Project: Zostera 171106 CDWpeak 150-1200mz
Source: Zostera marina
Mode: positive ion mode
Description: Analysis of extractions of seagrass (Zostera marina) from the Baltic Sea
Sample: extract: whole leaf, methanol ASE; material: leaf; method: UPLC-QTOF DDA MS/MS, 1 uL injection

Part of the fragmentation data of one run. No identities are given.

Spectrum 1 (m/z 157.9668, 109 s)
156.961 1
156.967 1
157.049 29
157.084 3
157.089 4
157.105 5
158.002 100
158.043 1
158.051 1
158.095 75
158.156 2

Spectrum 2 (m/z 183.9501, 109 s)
152.001 36
154.051 47
155.941 100
164.977 33
165.047 47
165.071 37
166.962 47
168.011 70
168.060 60
168.083 47
168.956 31
168.979 53
169.014 47
169.974 56
169.991 36
172.090 47
178.989 39
178.998 53
179.009 33

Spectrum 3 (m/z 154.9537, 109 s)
153.957 3
153.993 27
154.060 3
154.963 7
154.991 100
155.076 3
155.087 4

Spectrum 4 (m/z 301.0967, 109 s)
172.002 37
172.857 19
172.866 61
201.889 23
214.901 19
215.868 43
217.865 100
218.872 97
219.942 21
225.873 18
244.035 27
251.067 26
256.884 21
258.889 88
259.935 18
261.860 25
261.884 46
262.853 21
263.858 38
263.872 68
268.959 39
284.104 18

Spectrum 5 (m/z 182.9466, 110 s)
153.053 29
155.025 26
159.931 32
159.973 52
165.024 23
165.056 47
166.962 100
167.012 63
167.021 75
167.078 30
167.946 36
168.050 27
169.001 43
178.989 43
180.887 32
182.951 35

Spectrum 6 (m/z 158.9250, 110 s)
158.003 100
158.052 3
158.096 83
158.119 2
158.154 2
158.962 62
159.005 6
159.070 6
159.096 10
159.107 21

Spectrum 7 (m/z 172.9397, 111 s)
154.970 11
155.968 8
155.976 5
156.967 7
158.002 100
158.961 51

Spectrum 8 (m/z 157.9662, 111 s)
156.036 100

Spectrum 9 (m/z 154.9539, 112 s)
153.954 15
153.964 6
153.986 7
153.993 17
154.002 19
154.048 6
154.079 6
154.968 26
154.987 100
154.998 27
155.026 7
155.077 7
155.090 45
155.108 23
155.123 6
155.149 6

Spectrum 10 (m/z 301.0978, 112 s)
171.880 25
172.865 11
174.879 23
217.000 13
217.858 100
218.986 20
244.901 13
258.050 12
258.878 18
258.888 39
259.875 11
261.223 11
261.833 14
262.270 14
262.852 31
262.864 13
263.853 16
263.867 34
263.876 12
268.974 36
285.101 35
285.164 19

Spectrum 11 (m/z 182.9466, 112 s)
150.980 29
154.982 52
156.967 29
156.980 32
161.862 24
165.057 54
165.099 52
165.926 45
167.014 70
168.024 24
168.969 27
168.986 67
178.985 38
178.991 100

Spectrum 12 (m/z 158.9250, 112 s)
155.122 100

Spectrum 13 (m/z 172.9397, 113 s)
154.967 10
158.002 100
158.960 31

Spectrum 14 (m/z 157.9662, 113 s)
157.045 26
157.089 2
157.097 2
157.110 4
158.003 100
158.050 6
158.096 90
158.155 3

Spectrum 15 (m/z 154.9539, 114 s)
153.953 8
153.986 5
153.996 11
154.048 4
154.071 4
154.083 6
154.989 100
155.090 24
155.111 4
155.117 5

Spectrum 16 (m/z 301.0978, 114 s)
173.874 60
174.880 33
215.858 27
215.940 48
217.853 53
217.862 78
217.872 44
218.850 25
218.869 76
219.953 30
220.892 27
225.846 27
235.872 52
239.010 37
258.881 100
261.872 27
262.859 50
262.875 32
263.865 45
263.873 27
281.914 25
285.102 26

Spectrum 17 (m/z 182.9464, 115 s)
153.965 41
157.157 34
159.972 45
165.039 44
166.055 61
166.963 69
167.004 34
167.011 63
168.052 59
168.981 100
177.131 47
178.995 53

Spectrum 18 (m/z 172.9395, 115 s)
154.969 14
155.976 6
156.970 4
158.002 100
158.961 62

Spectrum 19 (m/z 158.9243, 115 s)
158.002 100
158.095 74
158.153 2
158.962 41
159.010 2
159.093 8
159.102 6
159.115 12

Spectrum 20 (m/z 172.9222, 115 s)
154.966 8
155.977 5
156.961 4
156.973 6
158.002 100
158.960 52
159.000 5

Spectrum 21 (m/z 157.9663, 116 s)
156.987 2
157.041 8
157.050 36
157.085 3
157.095 5
158.002 100
158.035 1
158.073 1
158.097 79
158.148 1

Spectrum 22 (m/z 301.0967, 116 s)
173.868 10
200.881 8
201.890 9
215.861 9
216.062 9
217.857 100
220.860 9
220.923 12
235.861 11
240.946 8
244.932 10
253.898 9
258.885 9
258.896 21
261.869 18
262.852 9
262.865 27
263.862 13
263.873 16
267.910 13
282.057 9
285.104 10

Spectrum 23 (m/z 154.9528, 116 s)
153.952 12
153.968 4
153.992 20
153.999 12
154.043 5
154.070 10
154.989 100
155.061 4
155.079 5
155.087 8
155.122 5
155.167 5

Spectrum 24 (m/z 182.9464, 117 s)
156.979 41
159.067 39
165.052 39
166.057 55
166.958 92
166.971 39
167.015 66
168.034 36
168.049 92
168.978 100
168.992 42
177.097 34
178.998 69
182.944 66

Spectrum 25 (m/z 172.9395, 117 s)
154.969 9
156.925 8
156.970 7
156.980 5
158.002 100
158.961 70
159.008 5

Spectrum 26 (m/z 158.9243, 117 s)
157.980 2
158.002 100
158.096 73
158.152 2
158.961 37
159.008 4
159.076 1
159.082 3
159.096 5
159.115 5
159.122 3

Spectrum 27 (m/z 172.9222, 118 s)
156.921 7
158.002 100
158.962 46

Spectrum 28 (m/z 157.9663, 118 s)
154.953 100

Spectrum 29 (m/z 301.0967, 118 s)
172.867 33
202.007 22
215.856 17
216.873 17
217.854 87
217.863 92
218.861 21
218.876 15
222.880 16
232.903 13
235.865 13
243.870 17
244.862 26
246.989 10
258.889 24
258.984 20
260.861 19
262.858 19
262.950 19
263.859 26
263.873 100
269.982 16

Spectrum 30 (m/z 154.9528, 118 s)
153.958 15
153.995 27
154.007 17
154.091 8
154.963 14
154.993 100
155.072 15
155.087 18

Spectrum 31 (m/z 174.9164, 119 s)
155.968 6
158.002 100
158.959 46
158.967 15
159.008 4

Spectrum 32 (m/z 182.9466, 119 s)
154.941 28
163.992 38
165.052 44
166.065 25
166.959 61
167.008 100
167.016 40
167.975 31
168.057 34
168.974 39
168.985 21
171.006 20
178.996 71

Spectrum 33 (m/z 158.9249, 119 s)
152.025 100

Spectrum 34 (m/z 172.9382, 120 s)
155.974 7
156.967 5
158.003 100
158.962 36

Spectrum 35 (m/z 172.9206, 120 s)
154.971 4
155.970 8
158.002 100
158.959 43

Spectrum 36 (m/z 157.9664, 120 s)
155.130 100

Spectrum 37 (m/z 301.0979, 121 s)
171.865 17
172.854 20
172.868 19
173.862 20
174.879 36
182.991 44
217.857 99
217.865 100
218.865 22
219.949 22
235.869 24
243.873 25
256.892 30
258.883 42
258.898 26
260.875 20
262.859 71
262.990 28
263.858 60
263.871 49
282.050 21
297.299 19

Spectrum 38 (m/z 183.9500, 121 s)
154.009 16
159.971 17
164.943 18
165.919 30
166.956 54
167.012 100
168.011 23
168.987 16
172.802 17
176.154 15
178.846 26
178.993 44

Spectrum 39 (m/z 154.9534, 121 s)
153.997 18
154.038 4
154.059 6
154.073 9
154.088 12
154.103 5
154.124 4
154.952 5
154.965 10
154.972 31
154.990 100
155.027 5
155.077 6
155.086 8
155.114 5
155.152 4

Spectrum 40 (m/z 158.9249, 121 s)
158.003 100
158.043 5
158.091 24
158.097 57
158.148 6
158.962 29
159.006 10
159.076 2
159.097 12
159.115 6

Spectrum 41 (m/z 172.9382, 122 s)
154.967 6
154.984 4
156.924 5
156.971 5
158.003 100
158.960 50
158.997 5

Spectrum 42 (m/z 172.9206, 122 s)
155.975 6
158.002 100
158.960 38

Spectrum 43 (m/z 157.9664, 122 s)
156.962 1
156.970 2
157.023 3
157.045 11
157.087 4
157.101 2
158.002 100
158.051 3
158.093 57
158.102 27
158.126 2
158.153 4

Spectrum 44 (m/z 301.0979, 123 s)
160.860 15
173.873 18
200.133 14
211.919 10
217.862 74
229.913 11
241.880 11
245.907 14
256.895 11
258.885 54
258.898 31
258.972 11
259.858 17
260.945 13
262.861 100
262.876 13
263.855 15
263.878 25
266.996 26
268.995 13
283.052 29
285.164 11

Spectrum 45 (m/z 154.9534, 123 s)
153.960 5
153.997 10
154.050 5
154.083 6
154.964 5
154.971 21
154.988 100
155.054 5
155.082 5
155.091 13

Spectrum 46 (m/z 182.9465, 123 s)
149.972 31
154.028 51
159.966 33
160.973 38
165.054 79
165.989 55
166.960 49
166.986 47
167.009 100
168.978 36
175.116 36
175.990 48
178.985 84
178.991 36

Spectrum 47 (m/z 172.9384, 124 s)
154.964 5
154.993 4
155.975 5
158.003 100
158.961 33

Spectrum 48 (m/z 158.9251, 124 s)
158.003 100
158.052 8
158.095 95
158.956 9
158.962 20
158.998 2
159.007 9
159.089 2
159.096 7
159.113 2

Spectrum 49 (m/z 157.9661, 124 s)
154.075 76
154.187 100

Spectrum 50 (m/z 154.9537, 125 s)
153.964 6
153.999 8
154.048 3
154.059 19
154.092 6
154.959 3
154.966 4
154.990 100
155.037 6
155.079 11
155.089 7

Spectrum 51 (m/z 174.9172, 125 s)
158.002 100
158.961 45
159.002 4

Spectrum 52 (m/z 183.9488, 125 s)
153.963 32
159.976 36
165.043 32
165.053 61
165.980 32
166.955 44
167.009 32
168.018 64
169.006 47
169.969 34
169.976 100
169.987 34
179.032 76
179.852 41

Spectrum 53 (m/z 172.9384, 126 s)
155.974 7
156.920 5
158.002 100
158.960 45

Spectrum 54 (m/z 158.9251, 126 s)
157.963 2
158.002 100
158.053 6
158.094 89
158.941 2
158.962 42
159.005 5
159.013 4
159.027 2
159.057 2
159.073 4
159.093 6
159.102 11
159.114 5
159.122 2

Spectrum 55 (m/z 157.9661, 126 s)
157.018 1
157.044 32
157.051 15
157.078 2
157.086 4
157.093 3
157.104 6
158.002 100
158.044 4
158.053 6
158.096 75
158.124 2
158.153 2
158.162 2

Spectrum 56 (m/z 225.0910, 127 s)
155.976 14
165.054 41
166.958 20
169.955 5
182.963 100
182.986 14
183.936 5
183.959 13
183.970 16
184.027 34
184.948 6
186.956 44
186.996 10
207.034 8
207.987 13
209.018 9
210.940 8

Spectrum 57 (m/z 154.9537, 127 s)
153.962 13
153.998 49
154.045 10
154.079 44
154.084 19
154.092 10
154.955 7
154.967 18
154.979 18
154.990 100
155.042 7
155.072 7
155.085 31
155.095 11
155.122 7

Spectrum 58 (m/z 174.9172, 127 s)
155.967 6
156.965 7
158.003 100
158.962 44

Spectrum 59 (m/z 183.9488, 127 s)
150.086 30
151.986 37
153.965 100
156.982 44
159.970 43
165.011 30
165.990 91
166.953 96
167.009 66
168.048 76
168.056 42
168.981 33
177.937 34

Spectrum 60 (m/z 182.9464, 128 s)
157.098 19
165.043 19
165.055 60
165.088 40
165.920 26
166.964 51
167.010 100
168.010 18
168.988 21
176.972 29
